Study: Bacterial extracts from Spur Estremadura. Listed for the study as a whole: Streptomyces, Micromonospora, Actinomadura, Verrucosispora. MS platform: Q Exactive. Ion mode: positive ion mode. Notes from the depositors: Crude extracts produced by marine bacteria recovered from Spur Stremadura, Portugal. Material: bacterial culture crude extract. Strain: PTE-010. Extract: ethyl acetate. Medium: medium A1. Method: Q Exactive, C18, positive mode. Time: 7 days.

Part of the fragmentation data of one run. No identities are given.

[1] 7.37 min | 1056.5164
(89.060, 11);
(149.023, 35);
(193.049, 20);
(237.075, 6);
(269.247, 100);
(281.102, 9);
(313.273, 6);
(473.144, 8);
(505.315, 14)

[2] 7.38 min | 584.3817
(89.060, 26);
(133.086, 9);
(149.023, 41);
(255.232, 10);
(269.247, 100);
(281.102, 6);
(313.273, 7)

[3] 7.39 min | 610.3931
(89.060, 16);
(149.023, 61);
(295.263, 100);
(339.289, 7)

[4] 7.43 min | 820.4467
(89.060, 13);
(149.023, 38);
(193.050, 11);
(269.247, 100);
(281.102, 6);
(313.274, 8);
(473.144, 9);
(505.316, 12)

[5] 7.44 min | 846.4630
(89.060, 11);
(149.023, 42);
(193.049, 11);
(237.075, 4);
(281.102, 6);
(295.263, 100);
(339.289, 7);
(473.144, 8);
(531.331, 10)

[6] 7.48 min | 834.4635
(89.060, 11);
(149.023, 37);
(193.049, 10);
(281.102, 5);
(283.263, 100);
(327.289, 7);
(473.144, 7);
(519.331, 9)

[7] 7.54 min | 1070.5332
(89.060, 12);
(149.023, 34);
(193.049, 20);
(237.076, 6);
(281.102, 9);
(283.263, 100);
(327.289, 5);
(473.144, 8);
(519.331, 14)

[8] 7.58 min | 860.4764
(89.060, 16);
(149.023, 47);
(193.050, 13);
(237.075, 4);
(281.102, 8);
(309.278, 100);
(353.305, 7);
(473.144, 9);
(545.347, 10)

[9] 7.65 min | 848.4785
(89.060, 11);
(149.023, 38);
(193.050, 10);
(281.102, 5);
(297.279, 100);
(341.305, 7);
(473.144, 7);
(533.347, 10)

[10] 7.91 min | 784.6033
(75.045, 5);
(81.070, 4);
(99.081, 6);
(113.060, 7);
(115.076, 13);
(117.091, 10);
(133.086, 8);
(173.117, 15);
(191.128, 5);
(269.247, 100);
(393.297, 16);
(394.301, 15);
(413.267, 6);
(414.270, 7)

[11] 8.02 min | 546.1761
(213.016, 6);
(226.995, 24);
(269.078, 9);
(345.110, 4);
(362.112, 11);
(363.120, 69);
(381.131, 8);
(403.188, 24);
(431.183, 100);
(449.193, 18);
(472.210, 8)

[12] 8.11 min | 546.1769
(213.016, 6);
(226.995, 24);
(269.078, 8);
(344.102, 5);
(362.112, 12);
(363.120, 60);
(381.131, 9);
(403.188, 21);
(431.183, 100);
(449.193, 19);
(472.210, 9)

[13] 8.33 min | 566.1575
(332.042, 75);
(333.050, 65);
(469.175, 100)

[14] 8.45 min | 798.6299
(75.045, 7);
(97.065, 6);
(99.081, 9);
(113.060, 8);
(115.076, 21);
(117.091, 12);
(133.086, 14);
(173.117, 17);
(175.132, 4);
(191.128, 10);
(249.169, 4);
(283.263, 100)

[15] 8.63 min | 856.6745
(75.045, 5);
(99.081, 7);
(113.060, 8);
(115.076, 17);
(117.091, 13);
(133.086, 9);
(173.117, 15);
(175.132, 4);
(191.128, 5);
(283.263, 100)

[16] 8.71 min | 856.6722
(75.045, 7);
(95.086, 5);
(97.065, 7);
(99.081, 8);
(113.060, 8);
(115.076, 20);
(117.091, 15);
(133.086, 11);
(173.117, 18);
(175.133, 4);
(191.128, 6);
(231.159, 5);
(283.263, 100)

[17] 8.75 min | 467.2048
(142.159, 2);
(184.170, 3);
(185.173, 2);
(198.965, 36);
(242.955, 15);
(311.090, 23);
(355.080, 33);
(385.292, 3);
(387.298, 2);
(467.205, 100)

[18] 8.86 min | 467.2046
(111.045, 2);
(142.123, 3);
(198.965, 34);
(218.175, 5);
(242.954, 16);
(276.216, 4);
(311.090, 25);
(355.080, 31);
(385.292, 5);
(387.299, 5);
(467.205, 100)

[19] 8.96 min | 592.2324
(89.060, 19);
(133.086, 11);
(295.059, 5);
(305.044, 4);
(308.243, 4);
(424.328, 4);
(471.175, 5);
(495.389, 11);
(505.199, 9);
(523.211, 8);
(533.195, 43);
(551.206, 61);
(569.216, 100)

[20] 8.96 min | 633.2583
(295.058, 4);
(505.201, 6);
(523.210, 9);
(533.194, 38);
(551.205, 60);
(569.215, 100);
(592.231, 17)

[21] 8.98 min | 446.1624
(113.964, 6);
(115.964, 100);
(128.000, 6);
(131.000, 6);
(133.974, 18);
(140.000, 5);
(143.000, 8);
(145.016, 18);
(155.036, 10);
(155.995, 31);
(156.991, 5);
(168.033, 4);
(170.011, 7);
(173.047, 8);
(184.026, 4);
(211.099, 10);
(213.931, 47);
(231.942, 26);
(236.947, 7);
(241.109, 21);
(282.136, 9);
(341.092, 6);
(359.104, 20);
(364.108, 9);
(377.114, 22);
(382.118, 16);
(400.130, 9);
(405.135, 4)

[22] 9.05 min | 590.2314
(513.184, 6);
(531.194, 73);
(549.204, 63);
(567.215, 100);
(572.220, 5);
(590.231, 14)

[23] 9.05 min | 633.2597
(469.162, 4);
(505.198, 6);
(523.211, 7);
(533.195, 37);
(551.205, 56);
(569.215, 100);
(592.233, 13)

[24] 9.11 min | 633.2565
(306.156, 7);
(306.185, 6);
(505.198, 7);
(523.208, 9);
(533.116, 4);
(533.194, 45);
(551.205, 59);
(569.215, 100);
(592.214, 23)

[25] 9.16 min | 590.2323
(513.179, 4);
(531.195, 61);
(549.204, 53);
(567.216, 100);
(590.232, 11)

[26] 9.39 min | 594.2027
(150.847, 4);
(183.146, 4);
(306.256, 14);
(306.290, 16);
(343.400, 5);
(349.912, 5);
(511.226, 4);
(512.255, 5);
(548.194, 10);
(567.216, 10);
(594.202, 100)

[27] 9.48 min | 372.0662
(83.050, 5);
(90.977, 8);
(98.985, 100);
(100.056, 5);
(101.060, 12);
(111.044, 13);
(129.054, 18);
(130.057, 6);
(147.065, 11);
(174.992, 40);
(251.000, 23);
(306.117, 5);
(306.158, 10);
(306.194, 20);
(306.225, 13);
(327.009, 10)

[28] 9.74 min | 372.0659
(77.110, 4);
(90.977, 6);
(98.985, 100);
(101.060, 7);
(111.044, 8);
(129.055, 11);
(147.065, 9);
(174.992, 37);
(177.930, 4);
(250.999, 22);
(306.273, 10);
(306.307, 16);
(306.335, 5);
(327.008, 6)

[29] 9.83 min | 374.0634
(90.977, 13);
(98.985, 100);
(174.993, 26);
(176.990, 12);
(251.000, 9);
(252.997, 15);
(274.169, 5);
(327.869, 5);
(329.005, 10)

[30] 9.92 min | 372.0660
(98.985, 100);
(111.044, 6);
(129.054, 9);
(135.983, 4);
(147.065, 10);
(174.992, 40);
(251.000, 16);
(306.259, 7);
(306.304, 17);
(306.338, 11);
(325.871, 5);
(327.005, 11)

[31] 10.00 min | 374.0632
(90.977, 13);
(98.985, 100);
(174.992, 22);
(176.989, 11);
(251.000, 9);
(252.997, 10);
(329.005, 8)

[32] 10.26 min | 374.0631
(80.023, 4);
(90.977, 13);
(91.121, 5);
(98.985, 100);
(174.993, 22);
(176.989, 13);
(251.000, 10);
(252.998, 16);
(318.186, 5);
(329.006, 12)

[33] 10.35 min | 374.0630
(90.977, 10);
(98.985, 100);
(174.992, 23);
(176.989, 11);
(251.000, 9);
(252.997, 21);
(295.952, 4);
(306.302, 8);
(306.342, 18);
(329.005, 7)

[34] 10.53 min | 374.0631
(90.977, 14);
(98.985, 100);
(153.945, 5);
(174.992, 22);
(176.989, 19);
(252.997, 25);
(306.296, 10);
(306.341, 24);
(306.375, 11);
(327.870, 6);
(329.006, 9);
(362.900, 5)

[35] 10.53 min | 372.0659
(90.095, 5);
(90.977, 7);
(98.985, 100);
(101.060, 5);
(111.044, 10);
(129.054, 9);
(147.065, 7);
(174.992, 40);
(251.000, 33);
(306.184, 5);
(306.232, 18);
(306.273, 21);
(306.300, 9);
(325.872, 9);
(327.007, 12)

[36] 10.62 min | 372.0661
(90.977, 6);
(93.088, 5);
(98.985, 100);
(109.041, 5);
(121.957, 5);
(129.055, 10);
(147.065, 7);
(174.992, 36);
(251.000, 26);
(258.892, 5);
(306.330, 15);
(306.370, 21);
(325.876, 7);
(327.005, 6)

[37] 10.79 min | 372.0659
(78.009, 5);
(90.977, 9);
(98.985, 100);
(115.064, 5);
(129.054, 9);
(147.065, 11);
(160.010, 5);
(164.153, 6);
(174.992, 33);
(251.000, 27);
(306.285, 9);
(306.334, 25);
(306.371, 15);
(327.006, 10);
(369.340, 6)

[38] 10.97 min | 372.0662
(98.985, 100);
(111.044, 6);
(112.048, 6);
(129.055, 12);
(174.992, 44);
(175.141, 5);
(250.114, 7);
(251.000, 20);
(306.264, 7);
(306.319, 15);
(306.359, 21);
(327.007, 10)

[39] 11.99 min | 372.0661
(90.977, 15);
(98.985, 100);
(147.066, 7);
(174.992, 38);
(228.053, 5);
(251.000, 23);
(258.894, 6);
(306.285, 8);
(306.337, 28);
(306.375, 18);
(332.834, 7);
(333.990, 7);
(338.803, 6)
